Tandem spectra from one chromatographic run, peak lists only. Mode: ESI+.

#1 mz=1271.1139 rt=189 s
10-30%: 351.1109, 922.0046, 346.9409, 160.0428, 1139.5951, 383.1316, 169.8540, 192.0480, 301.7357 | above 30% of base peak: 350.1152

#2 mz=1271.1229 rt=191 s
10-30%: 352.1161, 922.0125, 353.1123, 79.0564, 350.0732, 174.0796, 150.8257, 106.0673 | above 30% of base peak: 350.1185, 351.1209

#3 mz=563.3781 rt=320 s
10-30%: 184.0742, 385.8913, 317.9878, 269.1029, 140.0626, 342.0376, 301.9912, 302.1294, 184.9852 | above 30% of base peak: 563.3764

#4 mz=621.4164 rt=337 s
10-30%: 563.2375, 184.0734, 365.0320, 359.2635, 217.0786, 150.9721, 187.1489, 342.1331, 504.2136 | above 30% of base peak: 621.4170

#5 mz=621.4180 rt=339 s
10-30%: 359.2581, 485.7766, 261.0510, 565.2562, 184.0732, 130.9955, 471.0895, 91.0532, 143.0743 | above 30% of base peak: 621.4152

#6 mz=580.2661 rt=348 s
below 10%: 100.0751, 185.0798, 379.0375, 97.9901 | 10-30%: 104.1085, 258.1072, 439.2364, 537.2383, 86.1004 | above 30% of base peak: 184.0739

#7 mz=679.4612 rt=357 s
10-30%: 184.0780, 159.0648, 439.8120, 107.0842, 117.0888, 61.9388, 154.0901, 291.0928, 144.1201 | above 30% of base peak: 679.4623

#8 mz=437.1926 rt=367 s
below 10%: 304.1198, 251.0071, 303.1430, 422.1710, 87.0431, 221.0744, 197.9359 | 10-30%: 184.0769, 303.1167 | above 30% of base peak: 437.1901

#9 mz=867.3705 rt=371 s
below 10%: 456.1682, 184.0766, 344.3356, 265.0812, 438.1927, 453.8106 | 10-30%: 455.1691, 457.2607 | above 30% of base peak: 453.1666, 454.1706

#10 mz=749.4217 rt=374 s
below 10%: 335.2199, 131.0751, 301.1386, 348.6870, 185.1366, 229.1414, 336.1042 | 10-30%: 439.1972 | above 30% of base peak: 437.1927, 438.1953

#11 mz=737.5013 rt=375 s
10-30%: 184.0729, 281.0471, 191.0773, 129.1050, 335.2247, 715.3931, 424.5022, 370.2159, 438.2085 | above 30% of base peak: 737.4985

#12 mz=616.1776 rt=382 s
10-30%: 184.0688, 558.1693, 169.1244, 433.8461, 311.1977, 360.2402, 206.0808, 308.8701, 377.1943 | above 30% of base peak: 616.1730

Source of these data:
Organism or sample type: Mus musculus
Instrument: maXis
Method: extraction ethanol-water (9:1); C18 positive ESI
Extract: ethanol-water (9:1)
Sex: female
Health: healthy
Genotype: specific pathogen free
Study: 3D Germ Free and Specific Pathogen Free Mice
